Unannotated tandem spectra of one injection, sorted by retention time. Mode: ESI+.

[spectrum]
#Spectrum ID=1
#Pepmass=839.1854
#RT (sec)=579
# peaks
117.0909 100 / 173.1533 76 / 231.1942 69 / 115.1117 34 / 837.3078 32 / 233.1776 29 / 116.1127 28 / 429.2759 28 /
543.3780 28 / 727.5022 28 / 424.3322 25 / 801.5745 25 / 175.1340 24 / 173.1855 23 / 349.2574 22 / 215.1505 21 /
347.0138 21 / 372.2561 21 / 836.4738 21 / 836.5758 21 / 836.6251 21 / 235.1358 20 / 835.6033 20 / 407.3030 20

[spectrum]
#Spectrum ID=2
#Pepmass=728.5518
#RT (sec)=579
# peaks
725.5345 100 / 725.0319 60 / 726.0361 50 / 726.5359 18 / 173.1530 7 / 231.1957 4 / 716.5234 4 / 727.0424 4

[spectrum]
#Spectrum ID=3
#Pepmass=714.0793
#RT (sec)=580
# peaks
173.1530 100 / 115.1110 44 / 231.1951 41 / 298.7388 38 / 233.1758 33 / 174.1571 28 / 327.7578 27 / 269.7198 26 /
328.2630 22 / 356.7724 22 / 289.2346 21 / 175.1323 20 / 270.2197 19 / 117.0923 17 / 291.2166 16 / 330.2402 15 /
414.8213 15 / 272.1954 15 / 510.8874 15 / 301.2216 14 / 347.2791 13 / 232.1975 13 / 250.2000 12 / 357.2816 12 /
385.8009 11 / 395.3196 11 / 300.2352 10 / 348.2842 10

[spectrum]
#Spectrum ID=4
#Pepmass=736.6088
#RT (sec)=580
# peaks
733.5186 100 / 733.0165 75 / 734.0114 73 / 117.0914 63 / 173.1525 48 / 735.0174 31 / 725.4953 31 / 115.1104 28 /
734.5249 25 / 231.1995 18 / 728.5528 17 / 692.6284 15 / 707.3195 15 / 734.8250 15 / 133.0875 14 / 698.9948 14 /
733.6597 14 / 554.0237 13 / 687.7396 13 / 347.2720 13 / 357.2046 13 / 371.2391 13 / 377.2042 13

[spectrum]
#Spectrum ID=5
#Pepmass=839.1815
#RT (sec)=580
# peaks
173.1532 100 / 115.1123 67 / 231.1951 36 / 175.1308 33 / 117.0909 24 / 407.2992 18 / 233.1753 17 / 289.2334 17 /
429.2815 17 / 728.0289 16 / 830.1257 15 / 833.0850 15 / 185.1355 15 / 727.5045 15 / 830.6356 13 / 540.4111 12 /
350.2629 12 / 835.6413 12 / 387.2754 11 / 487.3259 11 / 291.2194 11 / 269.7092 10 / 414.8435 10 / 831.6224 10 /
232.1920 9

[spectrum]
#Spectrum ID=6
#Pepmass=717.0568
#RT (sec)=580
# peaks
714.0392 100 / 714.5425 68 / 173.1528 44 / 715.0419 41 / 115.1128 32 / 231.1952 21 / 269.7177 21 / 233.1750 14 /
327.7639 14 / 385.8027 14 / 117.0903 12 / 715.5428 12 / 174.1590 11 / 328.2586 10 / 347.2766 10 / 290.2410 9 /
159.1378 8 / 298.7407 8 / 175.1329 7 / 330.2388 7 / 243.1781 6 / 116.1133 6 / 232.1989 6 / 270.2247 6 /
115.0760 6 / 234.1775 6 / 272.1946 6 / 714.7415 6

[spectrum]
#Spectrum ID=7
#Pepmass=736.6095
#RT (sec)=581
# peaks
733.5193 100 / 734.0158 53 / 733.0135 40 / 173.1521 38 / 734.5181 32 / 728.0618 25 / 115.1101 23 / 735.0271 20 /
734.1990 13 / 117.0906 13 / 175.1344 10 / 728.5528 9 / 116.1162 9 / 115.0732 9 / 714.0232 9 / 729.0417 8 /
714.5447 8 / 259.9193 8 / 356.7874 6 / 249.1638 6 / 715.0494 6 / 727.9622 6 / 166.1234 6 / 733.8191 6 /
405.3270 6 / 733.1812 6

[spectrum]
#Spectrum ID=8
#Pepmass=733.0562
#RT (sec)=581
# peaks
729.5118 100 / 729.0117 91 / 117.0885 46 / 173.1531 46 / 730.5315 32 / 617.4028 30 / 698.9993 30 / 231.1956 28 /
730.0482 28 / 728.0561 28 / 698.4744 25 / 728.5025 24 / 175.1346 23 / 115.1117 23 / 730.0076 23 / 365.1389 19 /
519.3188 19 / 725.0131 18 / 133.0851 17 / 115.0732 17 / 243.9473 17 / 311.3016 17 / 559.3710 17 / 717.4597 17 /
291.2173 16

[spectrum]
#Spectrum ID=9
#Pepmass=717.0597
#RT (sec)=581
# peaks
714.0355 100 / 714.5394 65 / 173.1516 41 / 715.0416 37 / 231.1952 25 / 117.0900 24 / 233.1744 17 / 715.5415 16 /
269.7187 14 / 115.1110 14 / 327.7597 13 / 298.7389 11 / 289.2372 10 / 272.1965 10 / 291.2157 9 / 347.2765 9 /
174.1562 9 / 175.1316 8 / 328.2599 6 / 357.2833 6 / 356.7779 5 / 290.2363 5 / 405.3257 5 / 232.1994 5 /
309.2281 5 / 349.2593 5 / 510.8930 4 / 159.1370 4

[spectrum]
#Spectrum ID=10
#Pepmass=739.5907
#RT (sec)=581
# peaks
737.0690 100 / 736.5649 68 / 737.5714 45 / 738.0682 22 / 173.1543 11 / 736.4954 8 / 737.0003 8 / 735.9877 8 /
115.1107 7 / 728.0493 4 / 117.0881 3 / 737.4838 3 / 175.1354 3

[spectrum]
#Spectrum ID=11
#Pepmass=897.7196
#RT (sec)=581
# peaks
117.0912 100 / 727.5059 80 / 173.1526 73 / 175.1311 65 / 811.9733 55 / 728.5133 53 / 505.3340 48 / 896.1436 45 /
728.0102 41 / 231.1967 38 / 233.1716 38 / 813.0007 38 / 115.0725 34 / 174.1648 33 / 725.5182 31 / 173.1152 29 /
853.5693 29 / 186.1231 28 / 214.1651 28 / 501.3452 28 / 804.4617 28 / 328.2660 27 / 115.1112 26 / 232.2052 26 /
365.1389 26 / 369.7732 26 / 535.1501 26 / 853.6994 26

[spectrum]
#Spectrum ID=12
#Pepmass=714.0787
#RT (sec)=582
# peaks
173.1525 100 / 231.1950 44 / 298.7397 42 / 327.7588 41 / 233.1755 39 / 269.7208 39 / 115.1117 37 / 117.0902 30 /
289.2381 22 / 175.1329 22 / 405.3200 19 / 270.2188 17 / 241.1997 15 / 299.2407 14 / 243.1743 14 / 385.7997 13 /
174.1568 12 / 330.2383 12 / 291.2157 12 / 347.2765 12 / 232.1979 11 / 272.6979 11 / 356.7812 10 / 301.2187 9 /
250.1966 9 / 357.2848 9 / 272.1957 9 / 234.1784 8

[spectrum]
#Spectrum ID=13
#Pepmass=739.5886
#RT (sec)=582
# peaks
737.0695 100 / 736.5679 86 / 737.5721 38 / 736.5014 12 / 738.0716 10 / 173.1529 9 / 735.4951 8 / 117.0911 6 /
735.9967 6 / 737.0020 4 / 737.5034 4 / 115.1125 4 / 231.1957 3

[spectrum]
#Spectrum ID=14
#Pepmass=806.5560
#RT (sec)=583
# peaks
727.5059 100 / 728.0069 83 / 725.0312 42 / 725.5283 38 / 723.0532 24 / 722.5560 17 / 729.0107 16 / 726.0287 15 /
804.0717 15 / 728.5120 13 / 804.5625 11 / 723.5508 10 / 727.0460 10 / 173.1522 8 / 802.5989 7 / 727.9214 6 /
115.1122 6 / 231.2068 6 / 804.7489 6 / 738.5087 6 / 804.6195 6 / 117.0931 5 / 184.8966 5 / 726.8637 5 /
729.4764 5 / 756.1075 5 / 218.0848 5 / 472.7586 5

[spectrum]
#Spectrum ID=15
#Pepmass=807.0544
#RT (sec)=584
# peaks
727.5092 100 / 728.0075 64 / 728.5099 31 / 725.5267 30 / 725.0287 27 / 726.5389 16 / 723.0508 15 / 723.5487 15 /
726.0282 14 / 722.5534 14 / 173.1530 11 / 729.0120 11 / 724.0554 10 / 117.0882 7 / 804.5931 7 / 729.5176 7 /
429.2893 7 / 289.2298 6 / 323.7258 6 / 803.6078 6 / 509.1444 6 / 803.9390 6 / 802.8063 6 / 805.4505 6 /
769.9957 5 / 802.9246 5 / 738.5083 5 / 807.0540 5

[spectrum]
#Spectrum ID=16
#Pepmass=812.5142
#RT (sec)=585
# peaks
728.0109 100 / 727.5064 96 / 728.5124 59 / 729.0164 25 / 729.5082 15 / 810.1137 14 / 173.1503 11 / 116.1135 8 /
728.6811 7 / 739.5154 7 / 809.9708 7 / 129.0951 7 / 193.0794 7 / 465.3230 7 / 317.0251 6 / 576.3661 6 /
730.1002 6 / 735.9870 6 / 175.8906 6 / 302.8331 6 / 321.0307 6 / 425.4066 6 / 429.2081 6 / 644.7877 6 /
725.5497 6 / 729.5577 6 / 734.9862 6 / 128.1076 6

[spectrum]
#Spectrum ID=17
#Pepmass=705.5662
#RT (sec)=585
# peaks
173.1538 100 / 231.1948 52 / 115.1111 48 / 233.1759 40 / 365.1360 32 / 174.1543 28 / 407.3019 26 / 175.1316 22 /
117.0921 22 / 349.2589 22 / 291.2183 18 / 366.1445 14 / 249.2085 14 / 232.1967 14 / 704.0043 13 / 701.5219 13 /
523.3863 12 / 503.8711 11 / 465.3265 10 / 590.4315 10 / 657.4843 10 / 289.2387 10 / 184.8888 9 / 270.2137 9 /
290.7365 9 / 328.2525 9 / 702.8864 9 / 204.1488 9

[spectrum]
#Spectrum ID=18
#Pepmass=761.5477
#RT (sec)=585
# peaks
728.0124 100 / 727.5103 95 / 728.5128 30 / 758.5676 15 / 729.0125 12 / 728.1465 11 / 714.0375 11 / 759.5240 10 /
759.5630 9 / 759.0673 9 / 671.4565 8 / 735.5635 7 / 233.1763 7 / 243.9386 7 / 691.3956 7 / 675.7290 6 /
698.9860 6 / 714.5267 6 / 727.9480 6 / 728.4148 6 / 735.9787 6 / 107.9645 6 / 317.9285 6 / 727.2991 6 /
757.4761 6 / 757.5800 6 / 741.9934 5 / 716.5240 5

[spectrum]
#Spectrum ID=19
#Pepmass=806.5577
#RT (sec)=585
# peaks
727.5065 100 / 728.0135 76 / 728.5114 47 / 725.5317 38 / 725.0272 37 / 726.0370 21 / 723.5565 20 / 722.5489 18 /
802.1084 15 / 804.0815 14 / 803.0945 13 / 723.0502 12 / 729.0138 11 / 724.0456 11 / 804.5897 10 / 726.5492 9 /
175.1311 9 / 802.5918 9 / 803.5648 9 / 214.1570 8 / 174.1574 8 / 465.3448 7 / 728.1197 7 / 115.1131 7 /
185.2025 7 / 727.0293 7 / 135.0976 6 / 157.1216 6

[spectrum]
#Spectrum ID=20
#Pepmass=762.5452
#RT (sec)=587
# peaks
727.5070 100 / 728.0110 95 / 728.5117 25 / 729.0024 11 / 253.2165 10 / 729.5165 7 / 163.0300 7 / 507.8129 7 /
727.6794 6 / 493.4316 6 / 585.7593 6 / 757.0325 6 / 507.9339 6 / 309.1312 6 / 729.0536 6 / 759.8851 6 /
761.0310 6 / 243.1225 5 / 301.7822 5 / 654.0797 5 / 662.6499 5 / 727.3845 5 / 730.5461 5 / 107.9706 5 /
117.0903 5 / 285.8517 5 / 369.3611 5 / 624.8663 5

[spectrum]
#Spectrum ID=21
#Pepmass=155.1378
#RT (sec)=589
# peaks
112.0859 100 / 135.9329 42

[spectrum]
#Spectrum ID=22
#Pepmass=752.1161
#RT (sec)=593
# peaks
117.0912 100 / 743.5538 76 / 749.9321 60 / 750.5583 60 / 173.1509 57 / 234.1790 57 / 204.1287 55 / 542.7991 55 /
682.8012 55 / 140.0668 50 / 393.1983 50 / 750.0423 50 / 172.9498 48 / 231.1965 48 / 407.8761 48 / 409.2826 48 /
705.7296 48 / 259.1670 45 / 260.9464 45 / 527.8038 45

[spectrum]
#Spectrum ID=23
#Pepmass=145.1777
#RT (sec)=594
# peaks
100.1123 100 / 121.9654 21 / 123.9646 19 / 101.1138 14 / 118.9639 13 / 131.9612 12 / 103.9548 11 / 133.9607 11 /
105.9521 10 / 117.9794 10 / 119.9735 10 / 100.9570 9 / 100.0860 8 / 129.1516 8 / 128.1369 7 / 126.9615 7 /
143.1210 6 / 101.9644 6 / 143.0378 6 / 116.9719 6 / 128.9607 6 / 98.9595 5

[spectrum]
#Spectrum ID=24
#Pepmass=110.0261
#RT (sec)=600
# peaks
99.0123 100 / 97.9285 19 / 102.0105 19

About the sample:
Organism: Homo sapiens
Acquired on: maXis
Material: skin swab
Study: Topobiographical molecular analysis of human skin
